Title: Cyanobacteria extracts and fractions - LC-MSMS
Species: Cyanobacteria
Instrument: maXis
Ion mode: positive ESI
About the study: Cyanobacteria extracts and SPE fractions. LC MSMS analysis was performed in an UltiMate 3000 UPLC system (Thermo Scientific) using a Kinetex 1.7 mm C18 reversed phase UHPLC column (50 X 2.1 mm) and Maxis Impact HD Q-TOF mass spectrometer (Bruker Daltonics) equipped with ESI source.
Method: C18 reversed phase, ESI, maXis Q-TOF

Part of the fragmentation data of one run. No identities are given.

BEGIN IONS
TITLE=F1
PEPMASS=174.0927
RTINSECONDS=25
71.0173 12
76.9690 8
80.9627 4
85.9769 6
87.9868 4
94.9812 12
102.9043 5
102.9799 8
104.0436 100
105.0473 5
108.9616 4
115.9797 8
116.0353 4
116.9439 4
116.9728 4
123.9812 5
127.0395 4
130.0403 7
134.9323 24
135.9344 4
135.9831 9
136.9284 5
136.9869 6
144.0560 4
146.0863 4
152.9683 4
154.9987 5
171.0695 10
END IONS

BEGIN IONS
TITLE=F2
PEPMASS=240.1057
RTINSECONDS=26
78.9929 5
81.0393 4
84.9304 100
95.0211 4
95.0587 7
102.9447 6
105.0448 9
134.9548 10
141.9723 5
142.1000 4
147.9269 5
152.9675 10
155.0952 5
162.9527 43
170.0279 4
179.0166 4
180.9657 36
181.9772 4
183.1678 5
184.1523 14
190.0728 4
198.0607 4
198.9763 8
199.1312 4
217.0215 4
230.0265 4
234.0874 4
240.1086 5
END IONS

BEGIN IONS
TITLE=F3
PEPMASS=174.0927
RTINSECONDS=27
63.9589 4
71.0188 13
84.9321 5
85.9755 16
87.9848 16
90.8735 4
91.0255 5
94.9812 33
98.9756 5
103.9831 17
104.0439 100
108.8886 5
108.9709 5
115.9804 13
118.9221 4
121.9961 24
124.9845 11
130.0487 10
131.9821 13
134.9326 22
136.9518 4
136.9902 5
145.0778 5
149.9911 4
150.9310 6
154.9987 6
168.9731 4
172.0931 6
END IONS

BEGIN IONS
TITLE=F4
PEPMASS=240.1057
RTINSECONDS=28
72.0505 4
84.9303 100
95.0582 29
100.9120 3
102.9439 6
105.0442 6
114.0764 10
119.0593 4
120.9526 3
130.0979 6
134.9545 15
138.1056 4
142.1013 5
147.9253 3
150.0700 3
150.9287 3
152.9685 5
155.1000 3
162.9538 33
163.9247 3
172.0545 3
180.9649 28
183.1676 10
184.1503 58
188.0396 3
198.9787 9
205.0208 2
226.1757 10
END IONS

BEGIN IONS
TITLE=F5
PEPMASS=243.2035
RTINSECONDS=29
72.0492 11
84.9301 53
95.0575 48
97.0476 7
102.9435 3
105.0449 4
113.0698 6
114.0770 25
116.9428 2
130.0995 8
134.9550 6
142.0996 7
162.9528 14
163.9565 2
164.9501 3
172.0588 4
180.9643 13
182.9605 2
183.1660 23
184.1504 100
185.1538 10
198.9739 4
201.1757 4
226.1741 14
243.2036 19
END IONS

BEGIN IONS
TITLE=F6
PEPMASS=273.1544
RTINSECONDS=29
84.9291 2
97.0379 2
105.0428 7
107.0608 2
118.9775 1
128.0402 1
132.9693 1
149.1084 2
150.9780 1
154.9215 1
159.9832 2
162.9518 1
165.0695 3
168.9669 2
170.9286 2
177.9989 1
179.0865 2
188.9480 2
196.0773 19
197.0326 2
197.0822 2
202.0823 1
215.0417 1
215.1069 1
224.9281 2
271.1405 9
273.1548 100
END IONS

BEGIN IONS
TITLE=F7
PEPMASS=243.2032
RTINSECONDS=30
72.0499 13
84.9302 87
88.9257 4
95.0580 48
96.0632 4
97.0486 5
102.9435 9
105.0438 10
113.0697 6
114.0763 21
120.9546 6
130.0990 10
134.9546 9
142.0983 3
151.8756 3
158.9846 3
162.9537 40
164.9488 4
172.0549 7
180.9636 23
182.9645 5
183.1660 24
184.1508 100
184.9154 3
185.1545 7
198.9803 6
226.1740 10
243.2035 17
END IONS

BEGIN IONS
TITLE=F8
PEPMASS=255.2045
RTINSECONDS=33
72.0486 12
79.0250 4
97.0476 8
97.0732 13
98.0311 6
103.0269 4
105.0441 5
114.0768 17
118.9764 3
125.0708 24
130.9799 6
132.9369 4
134.9330 54
137.0367 4
145.0850 3
150.9271 6
152.9454 17
154.1015 8
178.9240 4
195.1672 14
196.1525 100
196.9401 6
197.1562 19
198.1273 4
221.1479 3
238.1778 15
239.1772 4
255.2017 17
END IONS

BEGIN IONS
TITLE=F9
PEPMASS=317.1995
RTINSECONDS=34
79.0232 4
84.9299 24
93.0406 5
105.0426 11
107.0594 5
119.0602 10
121.0761 6
123.0562 4
131.0612 8
133.0782 13
135.0924 4
145.0791 12
147.0583 5
147.0946 7
157.0782 7
159.0945 7
161.0756 6
162.9528 100
169.0804 8
171.0979 7
173.0765 4
175.0918 6
177.0706 4
180.9647 68
185.1153 5
189.1080 5
198.9759 23
240.9708 10
END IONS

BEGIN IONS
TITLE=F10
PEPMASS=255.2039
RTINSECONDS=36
72.0500 10
78.9921 7
83.0582 7
91.0239 13
97.9685 8
101.9210 7
105.0430 15
107.0568 7
109.0746 12
114.0766 13
125.0701 22
130.9792 9
132.9373 8
133.9345 6
134.9324 100
135.0939 7
136.9562 9
147.0540 8
150.9277 16
152.9447 20
167.0052 7
178.9253 8
195.1680 16
196.1518 87
196.9379 7
213.1862 6
238.1766 8
255.2039 13
END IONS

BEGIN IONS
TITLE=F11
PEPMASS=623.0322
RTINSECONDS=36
289.9314 6
331.9448 9
351.9525 7
353.9458 4
373.9561 4
393.9634 18
395.9606 5
413.9707 12
415.9658 13
455.9834 15
457.9789 6
475.9892 17
477.9857 31
540.0038 86
541.0057 10
558.0146 31
559.0190 4
623.0312 100
END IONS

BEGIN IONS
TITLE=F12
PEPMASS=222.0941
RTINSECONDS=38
78.9899 10
84.9299 37
102.9779 7
105.0426 10
113.9371 6
118.9770 7
127.9440 19
134.9317 42
134.9550 14
136.9269 6
136.9868 6
142.9682 33
145.9557 32
150.9285 12
151.9055 6
152.9451 20
155.9543 8
157.0399 6
160.9811 100
162.9532 10
163.9669 7
164.9856 6
170.8970 7
174.0222 6
178.9254 5
180.9638 15
205.9575 6
222.0938 60
END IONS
